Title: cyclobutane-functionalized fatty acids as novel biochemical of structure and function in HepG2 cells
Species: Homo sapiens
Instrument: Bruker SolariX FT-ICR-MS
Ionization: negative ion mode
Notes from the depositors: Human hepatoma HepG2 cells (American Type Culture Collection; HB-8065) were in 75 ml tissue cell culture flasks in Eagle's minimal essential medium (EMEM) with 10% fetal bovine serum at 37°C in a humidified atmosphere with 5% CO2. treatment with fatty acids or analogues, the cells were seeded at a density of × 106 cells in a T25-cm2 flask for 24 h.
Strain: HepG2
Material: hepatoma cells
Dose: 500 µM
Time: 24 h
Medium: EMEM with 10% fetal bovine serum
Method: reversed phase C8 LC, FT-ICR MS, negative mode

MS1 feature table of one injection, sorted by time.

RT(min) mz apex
26.83 1182.727 1.3e5
26.83 259.527 7.6e4
26.88 776.476 1.5e5
26.88 750.567 1.2e5
26.88 993.696 1.1e5
26.89 845.587 1.1e5
26.89 155.317 7.8e4
26.91 750.493 1.4e5
26.91 855.570 9.5e4
26.92 250.185 1.1e5
26.94 776.583 1.2e5
26.94 749.549 9.5e4
26.96 766.497 1.2e5
26.99 819.527 1.1e5
27.01 646.601 1.3e5
27.01 451.446 9.8e4
27.04 1561.040 1.5e5
27.04 1451.115 1.4e5
27.04 778.513 1.3e5
27.04 384.787 1.0e5
27.05 384.272 9.2e4
27.05 715.494 7.4e4
27.07 845.587 7.9e4
27.10 153.719 7.9e4
27.11 1197.743 1.4e5
27.11 1037.708 1.2e5
27.13 988.698 1.4e5
27.13 822.570 1.0e5
27.13 222.209 7.5e4
27.14 1483.004 1.2e5
27.14 344.929 9.0e4
27.14 827.540 8.6e4
27.16 845.651 1.2e5
27.17 765.508 1.2e5
27.19 776.574 1.4e5
27.25 726.527 1.4e5
27.25 807.574 1.1e5
27.25 773.561 9.4e4
27.26 782.550 1.4e5
27.26 776.476 1.3e5
27.28 802.580 1.1e5
27.28 871.525 1.1e5
27.28 778.513 1.1e5
27.31 700.512 1.2e5
27.31 803.573 8.6e4
27.35 267.865 1.4e5
27.35 828.532 9.1e4
27.35 792.556 9.1e4
27.37 1482.002 1.2e5
27.43 878.567 8.4e4
27.44 805.542 1.3e5
27.49 845.652 1.1e5
27.50 790.542 1.3e5
27.52 794.517 1.1e5
27.52 765.508 1.0e5
27.53 276.203 7.7e4
27.55 777.500 1.4e5
27.56 750.528 1.1e5
27.58 819.572 1.2e5
27.61 155.317 5.9e4
27.62 259.527 6.4e4
27.70 231.553 8.3e4
27.71 770.569 1.5e5
27.73 718.438 8.5e4
27.74 1528.057 1.5e5
27.74 388.782 6.8e4
27.77 770.533 1.4e5
27.80 855.570 1.4e5
27.82 719.568 1.2e5
27.82 256.866 1.0e5
27.83 753.544 1.2e5
27.83 719.481 1.1e5
27.83 718.588 1.1e5
27.85 718.599 1.0e5
27.87 1453.023 1.5e5
27.87 372.285 1.0e5
27.87 479.728 5.8e4
27.89 813.524 1.0e5
27.90 143.715 1.3e5
27.90 802.508 1.3e5
27.92 359.767 8.9e4
27.93 782.518 1.3e5
27.93 708.635 1.1e5
27.95 777.558 7.6e4
27.96 1510.017 1.2e5
27.96 750.566 1.1e5
27.96 276.203 7.3e4
27.99 1505.052 1.1e5
28.04 819.571 1.1e5
28.05 856.582 1.0e5
28.08 669.085 6.3e4
28.10 828.574 1.1e5
28.13 981.097 1.5e5
28.13 738.490 1.0e5
28.13 822.578 9.5e4
28.14 507.507 9.1e4
28.16 855.570 1.5e5
28.16 717.510 1.1e5
28.19 459.196 6.9e4
28.20 750.567 1.2e5
28.31 873.694 1.4e5
28.32 877.680 1.3e5
28.43 878.684 8.5e4
28.44 889.690 1.2e5
28.53 443.878 1.1e5
28.56 671.067 1.2e5
28.58 892.490 9.0e4
28.64 904.695 1.2e5
28.68 979.762 8.0e4
28.73 719.526 1.5e5
28.74 953.751 1.5e5
28.76 802.519 1.0e5
28.76 858.653 9.0e4
28.79 776.506 1.4e5
28.80 776.543 1.5e5
28.80 915.738 1.3e5
28.80 830.557 8.5e4
28.80 267.530 7.5e4
28.82 766.520 1.4e5
28.82 916.742 1.3e5
28.82 258.858 1.1e5
28.82 805.558 9.7e4
28.83 747.548 1.2e5
28.96 879.732 1.2e5
28.96 929.725 9.1e4
29.03 301.268 8.8e4
29.04 956.770 1.2e5
29.11 889.715 9.8e4
29.11 747.547 8.7e4
29.13 943.767 1.2e5
29.14 917.752 1.3e5
29.17 858.654 9.1e4
29.26 948.549 1.1e5
29.28 822.579 1.0e5
29.28 768.536 8.3e4
29.29 804.558 1.3e5
29.31 818.570 9.0e4
29.35 981.097 1.1e5
29.37 719.526 1.1e5
29.37 459.196 8.0e4
29.38 806.570 1.0e5
29.40 819.528 1.1e5
29.40 855.568 9.3e4
29.50 802.519 1.2e5
29.52 802.558 1.1e5
29.58 976.579 1.1e5
29.58 459.196 9.0e4
29.59 830.572 9.7e4
29.61 818.569 9.2e4
29.64 830.556 1.3e5
29.68 267.865 5.1e4
29.70 766.520 1.4e5
29.70 259.192 6.3e4
29.73 806.571 9.0e4
29.79 747.547 1.1e5
29.82 818.570 1.2e5
29.82 844.509 9.7e4
29.86 742.521 1.5e5
29.91 905.699 9.2e4
29.94 855.570 1.2e5
29.94 716.506 9.9e4
29.95 904.697 1.1e5
29.99 719.526 9.3e4
30.04 258.858 1.2e5
30.05 766.496 8.5e4
30.07 802.518 1.4e5
30.14 981.096 1.0e5
30.16 459.196 8.6e4
30.20 798.580 1.2e5
30.23 820.534 7.3e4
30.32 855.571 1.2e5
30.32 802.558 1.1e5
30.35 858.654 1.5e5
30.41 780.571 1.4e5
30.46 806.572 8.9e4
30.49 818.569 1.0e5
30.50 802.519 1.5e5
30.50 799.583 8.4e4
30.58 820.531 1.2e5
30.65 855.570 1.3e5
30.67 802.558 1.1e5
30.67 830.571 7.5e4
30.74 798.580 1.1e5
30.74 747.546 9.8e4
30.77 719.526 1.2e5
30.80 806.570 9.2e4
30.85 802.519 1.3e5
30.85 259.192 5.5e4
30.86 776.506 1.5e5
30.88 805.559 1.1e5
30.91 802.558 1.2e5
30.91 716.507 1.1e5
30.91 830.572 1.1e5
30.94 871.526 8.8e4
30.95 776.543 1.4e5
31.01 981.098 9.3e4
31.04 818.569 1.1e5
31.05 806.571 1.0e5
31.10 776.506 1.3e5
31.10 650.457 7.2e4
31.16 844.509 1.0e5
31.19 858.654 1.4e5
31.19 805.560 8.6e4
31.25 830.556 1.3e5
31.28 820.531 7.9e4
31.31 766.520 1.1e5
31.32 776.506 1.4e5
31.40 772.566 9.5e4
31.47 804.558 1.4e5
31.52 747.547 1.4e5
31.53 794.518 1.2e5
31.55 844.508 1.2e5
31.61 750.566 9.8e4
31.64 820.532 1.1e5
31.65 718.522 1.1e5
31.67 870.522 8.2e4
31.68 776.506 1.2e5
31.77 766.520 1.1e5
31.91 267.530 9.7e4
31.92 747.548 9.5e4
31.94 804.559 1.4e5
31.94 802.558 1.2e5
31.95 776.543 1.3e5
32.01 794.519 9.4e4
32.03 776.506 1.4e5
32.03 845.541 9.8e4
32.10 804.559 1.1e5
32.12 818.569 1.3e5
32.21 805.559 8.9e4
32.27 671.067 1.4e5
32.28 844.508 8.7e4
32.32 750.567 1.1e5
32.32 806.571 1.0e5
32.46 794.517 1.1e5
32.53 832.588 9.3e4
32.55 766.520 1.1e5
32.59 459.196 9.7e4
32.61 742.521 1.3e5
32.62 777.508 7.5e4
32.65 802.519 1.3e5
32.68 845.542 1.3e5
32.71 776.506 1.3e5
32.74 276.203 6.4e4
32.76 981.098 1.4e5
32.77 802.558 1.1e5
32.77 820.531 9.8e4
32.77 718.522 9.5e4
32.77 738.488 8.0e4
32.94 776.543 1.2e5
33.00 820.532 1.0e5
33.01 742.520 8.8e4
33.03 276.203 5.7e4
33.04 831.575 9.2e4
33.06 747.547 1.2e5
33.12 459.196 9.7e4
33.12 669.055 7.9e4
33.21 844.508 1.0e5
33.27 805.561 7.0e4
33.28 802.558 1.2e5
33.30 776.543 1.1e5
33.34 776.506 1.3e5
33.37 845.542 1.3e5
33.46 981.096 1.3e5
33.49 858.654 1.4e5
33.49 820.531 1.1e5
33.62 766.520 9.2e4
33.64 459.196 8.5e4
33.65 776.543 1.1e5
33.67 802.558 1.2e5
33.70 844.509 1.2e5
33.73 747.547 9.3e4
33.77 649.787 6.6e4
33.82 805.559 1.0e5
33.83 820.531 1.0e5
33.86 276.203 6.3e4
33.92 845.543 1.3e5
33.92 776.506 1.2e5
33.97 802.558 1.2e5
33.98 981.097 1.4e5
34.01 870.522 1.1e5
34.06 742.521 9.8e4
34.06 818.569 7.6e4
34.10 858.654 1.4e5
34.10 766.520 9.8e4
34.16 820.532 9.7e4
34.16 794.518 7.9e4
34.27 806.570 1.5e5
34.36 776.543 1.1e5
34.36 981.097 1.0e5
34.37 742.521 9.4e4
34.39 276.203 5.8e4
34.40 751.514 1.1e5
34.42 802.519 1.1e5
34.50 845.542 1.4e5
34.56 820.531 1.0e5
34.61 459.196 1.4e5
34.64 776.543 1.0e5
34.65 751.514 1.1e5
34.76 802.519 1.1e5
34.83 845.543 1.3e5
34.83 276.203 6.4e4
34.85 981.098 1.2e5
34.86 766.519 1.3e5
34.88 846.545 8.0e4
34.91 802.558 1.2e5
34.91 742.520 8.6e4
35.03 747.547 1.4e5
35.06 751.513 1.2e5
35.07 804.558 1.4e5
35.07 742.520 1.2e5
35.09 820.533 1.0e5
35.12 832.584 1.1e5
35.15 802.559 1.1e5
35.21 844.508 8.4e4
35.22 981.098 1.1e5
35.22 258.858 8.1e4
35.27 751.514 1.4e5
35.27 750.566 7.3e4
35.31 742.521 8.4e4
35.33 870.523 1.1e5
35.37 844.509 9.4e4
35.40 832.585 1.4e5
35.42 805.561 8.7e4
35.43 820.532 8.4e4
35.45 845.542 1.4e5
35.49 982.097 8.3e4
35.50 802.558 1.1e5
35.52 870.521 1.1e5
35.55 828.084 7.4e4
35.56 820.532 1.3e5
35.59 459.196 1.1e5
35.71 740.506 8.5e4
35.79 802.559 1.0e5
35.80 276.203 6.2e4
35.85 844.509 1.1e5
35.85 742.521 7.9e4
36.00 267.530 6.9e4
36.07 751.513 1.2e5
36.09 832.584 1.3e5
36.13 845.542 1.4e5
36.18 766.520 1.2e5
36.22 459.196 9.2e4
36.24 742.522 1.0e5
36.24 981.097 1.0e5
36.30 776.543 8.7e4
36.37 802.520 1.1e5
36.37 802.558 9.9e4
36.37 751.514 9.7e4
36.49 267.530 8.1e4
36.57 844.508 9.1e4
36.58 805.558 1.1e5
36.58 459.196 8.5e4
36.60 832.585 8.9e4
36.61 981.098 1.0e5
36.61 856.575 1.0e5
36.64 870.522 1.0e5
36.67 751.514 1.1e5
36.82 807.573 1.3e5
36.84 750.566 9.1e4
36.84 896.536 8.8e4
36.85 776.543 8.7e4
36.88 832.584 1.1e5
36.93 981.097 1.1e5
36.93 258.858 6.3e4
36.94 802.558 8.9e4
36.99 776.507 1.0e5
37.05 793.514 1.4e5
37.05 805.561 9.0e4
37.08 1447.890 1.2e5
37.09 1421.879 1.4e5
37.14 828.574 9.3e4
37.17 804.559 1.0e5
37.20 845.542 1.3e5
37.20 1448.894 1.2e5
37.26 870.522 1.4e5
37.28 844.508 1.4e5
37.31 751.514 1.1e5
37.34 828.083 6.4e4
37.37 793.514 1.4e5
37.42 845.542 1.3e5
37.53 807.572 8.2e4
37.54 1447.890 1.4e5
37.54 276.203 6.4e4
37.56 830.572 9.4e4
37.57 750.566 8.6e4
37.60 1448.895 1.2e5
37.61 832.585 1.2e5
37.61 267.530 7.7e4
37.63 751.514 1.1e5
37.67 805.558 9.2e4
37.69 981.096 1.4e5
37.69 766.521 1.2e5
37.75 276.203 7.7e4
37.76 828.082 7.7e4
37.82 858.654 1.4e5
37.84 459.196 9.5e4
37.85 802.559 8.6e4
37.85 828.533 8.4e4
37.87 258.858 5.8e4
37.91 750.566 8.3e4
